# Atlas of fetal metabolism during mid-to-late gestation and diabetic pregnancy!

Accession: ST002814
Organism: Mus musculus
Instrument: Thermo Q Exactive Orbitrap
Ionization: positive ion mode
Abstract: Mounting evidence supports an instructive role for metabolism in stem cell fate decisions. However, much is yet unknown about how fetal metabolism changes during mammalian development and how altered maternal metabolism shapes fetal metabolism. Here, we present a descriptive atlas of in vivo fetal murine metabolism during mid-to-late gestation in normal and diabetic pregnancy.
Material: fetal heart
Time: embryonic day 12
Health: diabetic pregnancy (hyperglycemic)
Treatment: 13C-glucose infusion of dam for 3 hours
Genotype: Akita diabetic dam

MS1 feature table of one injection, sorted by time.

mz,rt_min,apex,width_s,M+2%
159.1237,15.37,4.8e3,34,-
274.0562,15.43,2.4e4,294,-
212.1243,15.49,3.0e4,27,-
145.1081,15.49,1.5e4,37,-
212.0503,15.49,1.3e4,51,-
213.0638,15.49,5.8e3,135,-
154.0859,15.49,4.7e3,55,-
223.9858,15.49,4.3e3,69,-
120.1019,15.54,6.4e3,178,-
118.0906,15.54,5.0e3,92,-
415.2098,15.54,4.6e3,31,-
196.1175,15.60,7.2e3,335,-
125.0960,15.60,5.2e3,197,-
94.0655,15.60,5.1e3,21,-
252.0480,15.60,4.9e3,92,-
338.3406,15.60,4.2e3,34,-
212.0719,15.65,1.7e4,82,-
212.1147,15.71,2.1e4,44,-
356.0050,15.71,1.3e4,281,-
197.0084,15.71,1.3e4,260,-
388.1952,15.71,4.6e3,27,-
96.9576,15.77,1.3e4,308,-
221.0167,15.77,1.1e4,267,-
222.1119,15.77,4.9e3,68,-
80.0499,15.77,4.9e3,168,-
250.1795,15.77,4.7e3,31,-
395.9972,15.77,4.4e3,13,-
204.9225,15.77,4.2e3,20,-
212.1270,15.82,6.7e4,92,-
275.0902,15.82,2.4e4,280,-
212.0536,15.82,1.9e4,31,-
104.0821,15.82,1.3e4,41,-
179.0102,15.82,8.5e3,305,-
351.9362,15.82,8.1e3,164,-
130.0974,15.82,6.4e3,48,-
262.9064,15.82,4.6e3,13,-
225.1225,15.88,6.3e3,284,-
124.0409,15.94,7.8e3,20,-
220.9189,15.94,5.3e3,170,-
100.0396,15.94,4.6e3,140,-
306.1804,15.94,4.5e3,27,-
284.9872,15.94,4.4e3,30,-
312.9994,15.94,4.1e3,34,-
251.9774,15.99,8.7e3,171,-
195.9739,15.99,6.0e3,106,-
227.1384,15.99,4.6e3,44,-
81.0452,15.99,4.5e3,34,-
279.0924,15.99,4.4e3,27,-
375.9366,15.99,4.2e3,44,-
199.9897,16.05,8.6e3,202,-
418.8918,16.05,6.6e3,170,-
406.2213,16.05,4.6e3,106,-
280.9830,16.05,4.4e3,44,-
212.1296,16.11,6.4e4,37,-
291.0677,16.11,2.4e4,294,-
314.0484,16.11,5.9e3,202,-
183.1376,16.11,5.8e3,102,-
369.9995,16.11,5.0e3,65,-
141.0506,16.16,3.0e4,338,-
212.0779,16.16,1.4e4,140,-
392.2862,16.16,5.4e3,116,-
226.1794,16.16,5.4e3,165,-
218.1017,16.16,3.9e3,54,-
212.0535,16.22,2.1e4,17,-
204.1593,16.22,4.9e3,65,-
272.0322,16.22,4.0e3,24,-
276.0534,16.22,3.8e3,34,-
247.9822,16.28,1.1e4,188,-
374.9023,16.28,7.3e3,177,-
84.0812,16.28,4.7e3,27,-
110.0602,16.28,4.7e3,34,-
139.0176,16.33,1.4e5,420,-
212.0131,16.33,3.9e4,31,-
274.9928,16.33,1.3e4,184,-
346.9808,16.33,5.6e3,126,-
198.1486,16.33,5.4e3,78,-
144.0427,16.33,5.1e3,163,-
251.0538,16.33,4.9e3,34,-
331.9434,16.33,4.3e3,34,-
214.1795,16.33,4.1e3,41,-
212.1741,16.39,2.5e4,51,-
198.0006,16.39,2.4e4,219,-
297.9593,16.39,1.9e4,208,-
162.0702,16.39,7.8e3,208,-
330.2012,16.39,6.4e3,301,-
213.0639,16.39,5.5e3,37,-
212.0905,16.45,1.0e5,24,-
122.0063,16.45,3.5e4,311,-
124.0410,16.45,8.7e3,44,-
143.0482,16.45,5.0e3,229,-
334.0477,16.45,3.9e3,31,-
250.9935,16.50,1.2e4,170,-
159.1013,16.50,4.4e3,75,-
181.1219,16.50,4.2e3,65,-
212.0492,16.56,1.2e4,34,-
239.9634,16.56,1.1e4,198,-
300.1936,16.56,7.8e3,184,-
300.9224,16.56,6.8e3,133,-
222.9458,16.56,6.2e3,157,-
102.0664,16.56,5.9e3,17,-
186.1850,16.56,4.2e3,27,-
212.1273,16.62,7.3e4,51,-
290.0337,16.62,2.2e4,291,-
190.1436,16.62,7.4e3,270,-
254.0629,16.62,7.0e3,191,-
331.0012,16.62,5.1e3,61,-
258.1189,16.68,7.0e4,51,-
215.9730,16.68,2.0e4,177,-
118.1004,16.68,7.2e3,214,-
203.9932,16.68,6.2e3,163,-
174.0006,16.73,1.2e4,181,-
450.0093,16.73,7.1e3,174,-
445.1637,16.73,7.0e3,284,-
199.9796,16.73,5.5e3,106,-
183.9744,16.73,4.9e3,37,-
240.9974,16.73,4.9e3,89,-
406.2215,16.73,4.1e3,31,-
198.0164,16.73,4.1e3,31,-
212.0631,16.79,5.9e4,17,-
375.9361,16.79,5.9e3,61,-
359.9207,16.79,5.1e3,126,-
216.1954,16.79,4.8e3,79,-
217.0068,16.79,3.9e3,24,-
196.9665,16.85,9.9e3,181,-
245.0194,16.85,8.0e3,164,-
271.0896,16.85,7.7e3,184,-
175.9896,16.85,6.3e3,216,-
325.9596,16.85,4.8e3,20,-
394.1879,16.85,4.6e3,92,-
205.1180,16.85,4.6e3,51,-
154.0860,16.85,4.4e3,85,-
143.0393,16.90,1.1e5,250,-
119.0396,16.90,7.0e4,208,-
219.9824,16.90,3.5e4,205,-
199.9955,16.90,2.0e4,184,-
157.0282,16.90,1.2e4,444,-
260.9969,16.90,1.1e4,195,-
294.0552,16.90,9.5e3,191,-
253.9662,16.90,6.1e3,188,-
269.0038,16.90,5.8e3,119,-
178.9026,16.90,5.5e3,105,-
104.0592,16.90,5.2e3,13,-
208.1543,16.90,5.0e3,119,-
195.9747,16.90,4.6e3,30,-
277.9567,16.90,4.2e3,21,-
82.0142,16.90,4.1e3,51,-
212.0599,16.96,7.4e4,24,-
123.0403,16.96,7.0e4,502,-
197.0165,16.96,5.2e4,198,-
137.9836,16.96,4.9e4,311,-
273.9591,16.96,2.6e4,184,-
212.1384,16.96,1.7e4,58,-
173.0166,16.96,1.1e4,174,-
274.9432,16.96,7.9e3,198,-
216.0475,16.96,6.6e3,181,-
233.9671,16.96,5.8e3,143,-
304.9862,16.96,5.4e3,65,-
124.0038,16.96,5.2e3,188,-
223.9858,16.96,4.1e3,31,-
80.0500,16.96,4.1e3,27,-
101.0599,16.96,4.0e3,21,-
178.9683,17.01,1.4e4,133,-
202.0681,17.01,1.1e4,225,-
156.0024,17.01,8.2e3,143,-
219.9706,17.01,7.4e3,171,-
216.1591,17.01,6.3e3,298,-
118.0056,17.01,5.5e3,55,-
354.0227,17.01,5.2e3,27,-
201.1232,17.01,5.0e3,71,-
272.2576,17.01,4.5e3,30,-
263.9599,17.01,4.0e3,24,-
180.0863,17.08,6.6e3,257,-
102.0132,17.08,5.8e3,177,-
204.1593,17.08,4.9e3,44,-
94.0655,17.08,4.5e3,123,-
195.9824,17.13,2.5e4,187,-
281.9446,17.13,6.0e3,133,-
187.1324,17.13,5.0e3,92,-
213.1324,17.13,4.8e3,41,-
153.0504,17.13,4.5e3,65,-
161.0498,17.13,4.2e3,31,-
180.0025,17.18,7.4e3,153,-
115.0948,17.18,5.2e3,75,-
221.9711,17.18,4.7e3,82,-
110.0602,17.18,4.3e3,51,-
212.0623,17.25,6.1e4,17,-
129.0658,17.25,3.9e3,24,-
218.8949,17.30,8.9e3,208,-
174.0131,17.30,5.2e3,68,-
156.9451,17.30,4.7e3,51,-
212.0581,17.36,4.7e4,10,-
299.2572,17.36,5.5e3,30,-
84.0812,17.36,4.6e3,44,-
296.9253,17.41,1.7e4,177,-
212.0741,17.41,1.4e4,71,-
340.9146,17.41,1.4e4,188,-
198.9614,17.41,1.2e4,126,-
173.1282,17.41,8.5e3,335,-
278.9272,17.41,5.9e3,75,-
104.0824,17.41,5.0e3,30,-
